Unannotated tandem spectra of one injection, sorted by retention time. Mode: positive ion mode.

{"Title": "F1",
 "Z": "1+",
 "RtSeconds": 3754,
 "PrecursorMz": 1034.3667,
 "MZ": [386.180, 412.158, 975.933, 407.184, 288.183, 406.114, 1017.115, 724.514, 974.785, 1015.689, 1016.353, 452.415, 958.050, 850.516, 314.182, 410.198, 652.709, 998.852, 491.222, 581.434, 609.014, 972.556, 760.608, 888.765, 428.120, 308.226, 825.817, 429.318, 992.706, 778.687, 668.356, 880.112, 828.639, 838.541, 753.621, 533.778],
 "y": [999, 533, 313, 272, 253, 252, 190, 134, 127, 126, 110, 94, 92, 91, 90, 84, 75, 73, 68, 64, 64, 64, 63, 62, 57, 56, 55, 55, 54, 54, 54, 54, 53, 53, 50, 49]}

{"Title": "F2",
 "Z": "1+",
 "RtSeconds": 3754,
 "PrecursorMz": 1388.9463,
 "MZ": [814.081, 718.593, 841.436, 806.632, 575.510, 1371.284, 799.473, 654.359, 1345.884, 1001.700, 1344.886, 798.036, 864.681, 894.788, 843.553, 461.173, 1150.672, 1186.830, 1082.191, 781.379, 1296.929, 1371.970, 837.665, 692.281, 700.444],
 "y": [999, 707, 668, 625, 567, 514, 426, 423, 405, 383, 378, 365, 357, 324, 319, 292, 289, 256, 249, 247, 210, 203, 191, 174, 105]}

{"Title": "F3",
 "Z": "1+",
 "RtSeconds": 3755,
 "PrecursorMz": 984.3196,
 "MZ": [386.298, 907.246, 966.930, 237.091, 966.040, 357.083, 503.158, 935.146, 641.756, 288.185, 306.382, 239.017, 238.238, 701.472, 713.028, 358.309, 447.068, 639.225, 659.718, 600.740, 489.930, 951.754, 308.259, 266.841, 808.975, 581.535, 326.372, 669.118, 698.375, 431.103, 805.107, 948.751, 269.984, 364.232, 403.354, 672.163],
 "y": [999, 222, 215, 192, 176, 172, 172, 144, 140, 122, 119, 108, 101, 96, 95, 91, 87, 86, 79, 78, 67, 66, 66, 65, 65, 54, 53, 52, 51, 50, 49, 48, 47, 46, 46, 46]}

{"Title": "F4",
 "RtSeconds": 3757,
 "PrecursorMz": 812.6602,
 "MZ": [753.609, 184.035, 752.663, 671.631, 627.585, 794.653, 629.623, 185.024, 754.524, 783.449, 605.689, 670.731, 628.588],
 "y": [999, 840, 255, 214, 199, 142, 75, 59, 35, 28, 25, 21, 20]}

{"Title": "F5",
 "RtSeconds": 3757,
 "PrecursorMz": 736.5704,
 "MZ": [184.072, 185.075, 186.076, 124.999, 262.251],
 "y": [999, 251, 113, 31, 21]}

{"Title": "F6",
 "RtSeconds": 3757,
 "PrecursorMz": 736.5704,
 "MZ": [184.001, 185.004, 612.651, 185.996, 450.373, 449.326, 262.163, 718.640],
 "y": [999, 301, 143, 115, 46, 39, 23, 21]}

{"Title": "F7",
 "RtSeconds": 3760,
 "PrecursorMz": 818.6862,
 "MZ": [184.072, 185.075, 186.076, 124.999],
 "y": [999, 238, 121, 23]}

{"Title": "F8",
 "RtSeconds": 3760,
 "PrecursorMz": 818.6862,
 "MZ": [184.049, 633.738, 809.791, 760.029, 185.865, 789.208, 649.698, 600.027, 517.412, 429.104, 460.979, 726.809, 355.194, 800.952, 802.177],
 "y": [999, 456, 229, 208, 206, 155, 153, 121, 101, 91, 76, 75, 44, 39, 37]}

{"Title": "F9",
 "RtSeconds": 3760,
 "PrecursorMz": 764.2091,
 "MZ": [184.072, 185.075, 301.056, 149.044, 151.040, 363.020, 361.024, 362.023, 303.055, 302.057, 300.061, 283.046, 299.060, 419.030, 227.037, 124.999, 223.078, 357.064, 225.042, 343.012, 221.083, 282.048, 285.042, 348.967, 167.054, 346.969, 281.048, 417.030, 359.063, 284.046, 169.050, 345.009, 287.005, 358.066, 150.042, 347.968],
 "y": [999, 136, 126, 100, 72, 69, 66, 66, 59, 54, 50, 49, 47, 43, 42, 41, 40, 37, 36, 35, 31, 31, 30, 30, 30, 29, 27, 27, 25, 25, 24, 24, 23, 22, 22, 22]}

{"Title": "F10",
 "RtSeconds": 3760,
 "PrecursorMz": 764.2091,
 "MZ": [184.030, 282.994, 507.105, 283.998, 509.179, 508.091, 433.143, 285.013, 506.112, 505.127, 431.044, 281.015, 282.014, 623.524, 432.033, 185.073, 434.069, 342.993, 435.120, 343.975, 286.026, 345.091, 747.277, 357.095, 418.106, 430.109, 267.019, 359.056, 358.056, 419.077, 268.985, 223.035, 525.354, 342.093, 287.092, 504.221],
 "y": [999, 708, 683, 423, 410, 358, 355, 329, 314, 270, 242, 230, 226, 225, 186, 174, 144, 136, 118, 112, 102, 93, 77, 66, 65, 60, 59, 58, 57, 48, 47, 45, 43, 40, 34, 33]}

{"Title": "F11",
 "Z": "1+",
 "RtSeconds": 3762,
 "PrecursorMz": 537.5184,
 "MZ": [281.230, 520.016, 297.293, 225.127, 263.228, 141.047, 155.093, 169.106, 504.090, 127.054, 239.159, 99.035, 113.120, 123.106, 257.258, 183.183, 137.138, 282.139, 165.155, 151.164, 125.148, 295.284, 139.034],
 "y": [999, 403, 340, 333, 242, 221, 202, 150, 141, 135, 110, 105, 89, 69, 63, 58, 44, 40, 28, 28, 23, 21, 21]}

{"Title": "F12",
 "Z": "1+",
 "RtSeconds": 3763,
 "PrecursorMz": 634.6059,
 "MZ": [616.609, 617.519, 392.303, 393.421, 394.407, 317.305, 391.346],
 "y": [999, 61, 43, 39, 32, 26, 22]}

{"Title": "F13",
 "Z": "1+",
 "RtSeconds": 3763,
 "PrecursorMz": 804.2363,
 "MZ": [184.040, 745.524, 185.013, 744.486, 663.735, 761.655, 679.593, 605.526, 785.671, 619.637, 786.762, 662.732, 420.405, 760.572, 634.645, 621.685, 186.041, 705.592, 755.368, 373.086, 680.607, 505.248, 706.638, 416.312, 727.219],
 "y": [999, 328, 215, 130, 125, 119, 109, 106, 105, 94, 92, 88, 68, 55, 45, 45, 39, 37, 31, 30, 30, 30, 24, 20, 20]}

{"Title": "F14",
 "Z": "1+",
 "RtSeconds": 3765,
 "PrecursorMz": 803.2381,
 "MZ": [183.982, 184.992, 679.733, 661.622, 678.665, 759.651, 784.829, 662.607, 760.491, 659.590, 744.581, 660.836, 743.343, 633.628, 185.918, 371.121, 782.050, 372.103, 619.684, 785.603],
 "y": [999, 187, 130, 116, 89, 86, 65, 64, 64, 60, 57, 45, 42, 40, 36, 32, 31, 24, 22, 21]}

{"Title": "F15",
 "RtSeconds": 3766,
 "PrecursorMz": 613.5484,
 "MZ": [297.245, 371.259, 281.205, 315.271, 595.510, 264.261, 373.427, 263.199, 225.198, 357.048, 358.029, 299.203, 596.546, 353.267, 356.246, 265.322, 313.265, 169.121, 314.248, 227.155, 331.189, 141.166, 217.239, 325.322, 271.221, 340.393, 221.132, 145.112, 215.227, 359.042, 199.068, 355.176, 368.358, 269.185, 311.291, 175.129],
 "y": [999, 466, 386, 386, 260, 250, 225, 215, 176, 174, 136, 129, 127, 119, 118, 98, 85, 79, 72, 65, 65, 56, 55, 48, 46, 46, 44, 43, 43, 42, 41, 41, 40, 39, 38, 38]}

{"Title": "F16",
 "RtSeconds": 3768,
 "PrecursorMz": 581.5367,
 "MZ": [563.596, 240.192, 268.200, 239.170, 313.189, 267.314, 241.169, 269.284, 123.090, 249.265, 137.054, 250.172, 138.048, 221.185, 222.206, 151.116, 124.116, 166.151, 165.134, 180.140, 152.173, 125.093, 194.199, 153.129, 251.153, 314.206, 564.540, 167.126],
 "y": [999, 963, 857, 818, 708, 524, 483, 461, 204, 200, 197, 188, 149, 115, 114, 113, 91, 89, 81, 70, 70, 61, 55, 51, 50, 48, 45, 44]}

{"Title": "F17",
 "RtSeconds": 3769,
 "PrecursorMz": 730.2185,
 "MZ": [184.072, 225.041, 221.082, 383.312, 411.344, 223.062, 457.328, 299.059, 239.093, 339.286, 281.049, 283.028, 149.044, 625.513, 201.162, 355.068, 109.100, 359.025, 367.317, 341.052, 415.035, 95.085, 281.084, 145.100, 227.021, 131.085, 409.332, 133.100, 91.054, 513.389, 541.428, 285.004, 257.208, 295.100, 159.115, 313.250],
 "y": [999, 341, 250, 220, 215, 206, 205, 190, 132, 128, 128, 93, 93, 93, 85, 78, 75, 62, 56, 53, 48, 47, 46, 44, 42, 42, 41, 38, 38, 38, 34, 33, 33, 33, 32, 30]}

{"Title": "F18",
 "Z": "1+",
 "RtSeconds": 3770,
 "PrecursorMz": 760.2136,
 "MZ": [184.072, 299.059, 149.044, 359.025, 361.024, 281.049, 301.057, 221.082, 300.060, 225.041, 417.031, 415.033, 239.093, 341.015, 167.054, 283.045, 360.026, 355.066, 357.066, 416.034, 282.049, 344.973, 343.013, 356.068, 346.972, 222.083, 226.041, 151.041, 342.014, 285.006, 150.043, 227.037, 241.091, 287.005, 223.078, 402.981],
 "y": [999, 873, 803, 530, 507, 466, 442, 357, 353, 322, 313, 288, 258, 249, 241, 238, 236, 229, 221, 202, 200, 185, 181, 170, 141, 116, 99, 98, 85, 82, 82, 73, 72, 71, 67, 62]}

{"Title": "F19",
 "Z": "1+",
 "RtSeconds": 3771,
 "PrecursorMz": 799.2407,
 "MZ": [183.995, 739.611, 740.598, 658.603, 781.750, 264.325, 738.634, 657.523, 782.596, 615.464, 637.802, 764.790, 618.720, 616.701, 267.214, 630.643, 780.596, 777.591, 481.423, 572.522, 647.958, 655.571, 623.698],
 "y": [999, 464, 131, 122, 85, 81, 77, 76, 71, 62, 35, 35, 35, 35, 34, 33, 33, 31, 30, 29, 23, 22, 21]}

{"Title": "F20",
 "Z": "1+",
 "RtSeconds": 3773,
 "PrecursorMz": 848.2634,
 "MZ": [237.028, 311.048, 355.001, 707.668, 371.048, 788.604, 429.038, 207.003, 445.044, 459.196, 184.052, 385.114, 805.688, 281.001, 533.236, 503.076, 789.568, 829.375, 519.251, 341.016, 266.957, 607.162, 741.122, 706.756],
 "y": [999, 142, 112, 106, 98, 90, 86, 76, 73, 59, 57, 57, 53, 51, 49, 49, 44, 43, 39, 33, 33, 32, 26, 23]}

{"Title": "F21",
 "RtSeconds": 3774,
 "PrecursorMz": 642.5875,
 "MZ": [625.601, 607.569, 624.609, 262.254, 453.383, 342.269, 341.274, 340.271, 343.379, 369.297, 612.650, 339.289, 383.290, 368.314, 314.283, 315.300, 397.288, 579.592, 425.423, 313.309, 280.212, 495.568, 606.436, 481.461, 367.283, 467.528, 439.416, 411.458, 276.249],
 "y": [999, 963, 879, 380, 328, 280, 252, 247, 199, 124, 122, 121, 109, 92, 78, 74, 63, 59, 50, 48, 46, 45, 38, 35, 34, 28, 26, 24, 22]}

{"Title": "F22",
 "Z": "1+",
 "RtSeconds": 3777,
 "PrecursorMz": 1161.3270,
 "MZ": [1113.105, 429.058, 355.041, 1127.274, 430.055, 431.156, 356.042, 340.970, 503.060, 357.066, 505.164, 1111.821, 281.049, 504.162, 1097.280, 371.124, 372.235, 343.019, 447.231, 577.253, 342.017, 267.029, 445.167, 325.045, 282.039, 578.218, 369.175, 651.132, 579.157, 283.060, 1125.764, 295.090, 250.980, 652.051, 446.102],
 "y": [999, 449, 434, 368, 238, 185, 180, 129, 129, 129, 91, 86, 82, 81, 66, 65, 51, 47, 46, 45, 43, 40, 39, 34, 33, 32, 32, 31, 27, 26, 23, 22, 22, 20, 20]}

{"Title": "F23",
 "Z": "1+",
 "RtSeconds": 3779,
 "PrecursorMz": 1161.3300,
 "MZ": [1112.290, 355.084, 1126.172, 430.113, 429.061, 340.969, 281.127, 1111.181, 356.127, 504.149, 503.132, 342.118, 445.171, 446.283, 371.024, 874.254, 267.026, 577.078, 325.007, 651.840, 1096.122, 282.062, 799.834, 578.222, 266.172, 889.063],
 "y": [999, 551, 445, 438, 410, 215, 207, 200, 192, 146, 123, 90, 81, 74, 61, 50, 49, 41, 41, 39, 37, 32, 28, 23, 22, 20]}

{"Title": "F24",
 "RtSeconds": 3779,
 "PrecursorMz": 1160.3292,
 "MZ": [429.054, 1111.250, 355.004, 1125.155, 1110.544, 503.014, 340.947, 280.995, 371.148, 445.159, 651.182, 266.941, 577.084, 324.961, 1095.320, 903.149, 873.207, 1094.577, 414.944, 251.008, 519.152, 249.021, 1109.082, 429.856, 369.092, 327.091],
 "y": [999, 829, 775, 381, 376, 375, 321, 242, 138, 135, 88, 87, 64, 63, 46, 45, 39, 37, 32, 29, 28, 27, 26, 22, 21, 20]}

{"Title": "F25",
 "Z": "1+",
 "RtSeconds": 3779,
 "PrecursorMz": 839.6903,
 "MZ": [183.973, 780.626, 821.704, 698.620, 656.607, 779.450, 654.592, 184.812, 839.699],
 "y": [999, 351, 246, 113, 51, 49, 38, 29, 28]}

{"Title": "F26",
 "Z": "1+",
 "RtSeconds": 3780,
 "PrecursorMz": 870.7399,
 "MZ": [794.639, 812.603, 685.598, 632.716, 650.687, 184.087],
 "y": [999, 604, 200, 161, 116, 32]}

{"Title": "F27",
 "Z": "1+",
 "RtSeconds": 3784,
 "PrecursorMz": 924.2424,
 "MZ": [237.077, 238.078, 239.074, 311.096, 223.062, 163.059, 312.097],
 "y": [999, 232, 194, 47, 39, 22, 20]}

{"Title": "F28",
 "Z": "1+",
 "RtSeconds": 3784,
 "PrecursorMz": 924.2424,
 "MZ": [237.004, 237.997, 239.002, 311.091, 355.092, 429.054, 431.096, 206.943, 373.090, 609.171, 505.154, 313.126, 371.117, 372.112, 312.101, 445.090, 520.932, 385.072, 356.118, 430.086, 608.235, 356.958, 447.142, 459.052, 341.035, 535.139, 281.044, 461.136, 519.022, 460.158, 503.202, 533.150, 446.131, 209.073, 386.161, 607.287],
 "y": [999, 268, 229, 158, 90, 71, 68, 62, 55, 53, 53, 52, 52, 50, 48, 47, 47, 42, 39, 37, 36, 36, 35, 34, 32, 32, 31, 30, 29, 29, 29, 28, 26, 26, 26, 26]}

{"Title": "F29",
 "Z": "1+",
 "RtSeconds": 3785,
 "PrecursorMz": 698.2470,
 "MZ": [221.083, 225.041, 149.044, 239.093, 299.059, 295.101, 281.049, 167.054, 311.292, 312.295, 355.067, 369.119, 227.020, 313.111, 359.025, 285.007, 209.010, 207.030],
 "y": [999, 997, 736, 658, 580, 314, 307, 241, 193, 175, 124, 100, 59, 56, 35, 35, 34, 28]}

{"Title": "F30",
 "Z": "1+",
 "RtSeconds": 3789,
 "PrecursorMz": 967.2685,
 "MZ": [949.811, 587.677, 948.950, 907.795, 687.603, 358.283, 903.452, 581.014, 642.965, 958.807, 326.223, 921.706, 783.641, 450.370, 590.500, 386.266, 280.929, 831.692, 577.612, 876.402, 906.001, 784.601, 685.911, 792.850, 389.213, 892.827, 341.913, 803.727, 361.407, 889.401, 638.161, 893.703, 699.457, 910.487, 679.610, 799.689],
 "y": [999, 913, 906, 765, 635, 610, 557, 467, 438, 389, 375, 354, 333, 300, 292, 288, 278, 278, 273, 273, 266, 266, 258, 249, 245, 201, 188, 187, 183, 182, 159, 151, 143, 142, 141, 130]}

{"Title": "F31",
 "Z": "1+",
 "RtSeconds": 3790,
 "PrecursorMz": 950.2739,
 "MZ": [873.320, 931.777, 932.854, 918.720, 281.170, 890.760, 503.060, 237.100, 768.470, 584.197, 417.345, 782.604, 941.367, 917.982, 827.652, 639.611, 530.369, 832.721, 851.643, 512.092, 831.642, 311.241, 266.962, 815.550, 333.323, 716.797, 385.208, 578.597, 790.618, 355.093, 429.089, 891.674, 904.755, 933.480, 829.381, 647.628],
 "y": [999, 850, 735, 563, 550, 534, 467, 414, 365, 329, 299, 289, 287, 286, 283, 278, 276, 257, 254, 253, 247, 239, 238, 210, 195, 195, 192, 188, 179, 174, 174, 174, 171, 171, 161, 160]}

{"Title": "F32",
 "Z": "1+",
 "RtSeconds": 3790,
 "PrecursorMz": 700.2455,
 "MZ": [225.041, 149.044, 221.082, 239.093, 299.059, 227.037, 167.054, 301.056, 223.079, 226.041, 222.083, 281.049, 300.060, 241.089, 240.095, 151.040, 150.042, 283.045, 209.012, 282.049, 295.102, 285.007, 169.051, 130.019, 527.258, 403.980, 181.141, 539.744, 350.226, 425.149, 114.102, 349.684, 614.659, 122.944],
 "y": [999, 849, 808, 511, 404, 339, 274, 240, 236, 235, 199, 195, 179, 168, 145, 123, 119, 95, 89, 79, 61, 47, 43, 41, 38, 36, 36, 35, 35, 35, 34, 34, 31, 30]}

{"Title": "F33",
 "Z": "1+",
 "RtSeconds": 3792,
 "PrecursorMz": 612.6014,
 "MZ": [264.252, 366.331],
 "y": [999, 49]}

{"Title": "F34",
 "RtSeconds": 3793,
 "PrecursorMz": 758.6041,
 "MZ": [364.261, 392.268, 281.038, 503.083, 395.352, 184.046, 420.317, 740.637, 429.080, 367.291, 390.244, 504.185, 355.132, 281.996, 341.055, 430.118, 339.236, 617.658, 369.367, 266.295, 741.496, 299.020, 415.018, 446.318, 393.270],
 "y": [999, 606, 543, 497, 471, 396, 338, 296, 246, 163, 136, 115, 81, 68, 66, 61, 60, 39, 38, 36, 35, 34, 29, 25, 22]}

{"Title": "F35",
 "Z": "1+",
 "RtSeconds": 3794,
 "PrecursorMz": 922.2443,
 "MZ": [237.005, 311.092, 355.005, 429.025, 371.124, 206.977, 445.151, 607.204, 340.975, 385.062, 533.055, 459.079, 519.109, 266.898, 280.935, 503.114, 237.879],
 "y": [999, 166, 122, 114, 106, 91, 91, 86, 76, 65, 56, 54, 49, 44, 39, 39, 20]}

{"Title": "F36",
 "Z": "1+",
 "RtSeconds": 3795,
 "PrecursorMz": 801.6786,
 "MZ": [184.021, 784.702, 185.019, 661.687, 783.759],
 "y": [999, 173, 116, 62, 26]}

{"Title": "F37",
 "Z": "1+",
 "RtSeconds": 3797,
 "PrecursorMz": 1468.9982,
 "MZ": [734.583, 735.556, 878.513, 917.915, 869.379, 1433.322, 896.375, 870.601, 776.424, 877.388, 763.722, 789.701, 895.547, 886.536, 391.266, 706.579, 852.627, 1409.963, 1092.796, 600.477, 848.834, 819.006],
 "y": [999, 673, 409, 253, 229, 225, 160, 153, 116, 110, 105, 90, 84, 83, 81, 74, 72, 68, 53, 51, 51, 44]}

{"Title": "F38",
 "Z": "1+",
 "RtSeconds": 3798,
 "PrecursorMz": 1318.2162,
 "MZ": [670.706, 1300.384, 1134.350, 1135.125, 1116.540, 655.669, 1248.272, 1026.116, 1299.634, 1266.191, 1259.374, 1037.204, 691.084, 398.345, 1188.029, 896.858],
 "y": [999, 302, 166, 120, 116, 105, 95, 92, 85, 73, 71, 71, 63, 42, 42, 36]}

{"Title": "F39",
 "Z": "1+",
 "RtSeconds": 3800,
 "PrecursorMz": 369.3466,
 "MZ": [351.200, 313.217, 281.105, 233.223, 243.251, 161.167, 203.114, 309.260, 273.206, 352.062, 287.140, 327.119, 147.029, 111.046, 109.111, 333.334, 135.113, 259.186, 257.181, 94.975, 137.136, 295.297, 353.206, 179.129, 97.135, 247.221, 123.065, 189.126, 215.135, 165.098, 175.170, 239.118, 83.063, 267.206, 328.016, 149.000],
 "y": [999, 582, 568, 515, 406, 347, 284, 281, 279, 273, 265, 257, 235, 211, 202, 198, 166, 164, 161, 160, 160, 152, 149, 145, 144, 142, 108, 100, 95, 92, 89, 89, 88, 88, 86, 85]}

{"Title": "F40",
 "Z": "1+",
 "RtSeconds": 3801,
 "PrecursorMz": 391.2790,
 "MZ": [148.973, 279.094, 113.077, 166.994, 261.100, 294.291, 373.293, 71.086, 279.782, 374.299],
 "y": [999, 822, 294, 223, 205, 169, 112, 93, 38, 26]}

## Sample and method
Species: Mus musculus
Material: lung
Method: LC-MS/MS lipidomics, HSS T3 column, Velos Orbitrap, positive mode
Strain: C57BL/6J
Dataset: Lipidomics reveals dramatic lipid compositional changes in the maturing postnatal lung
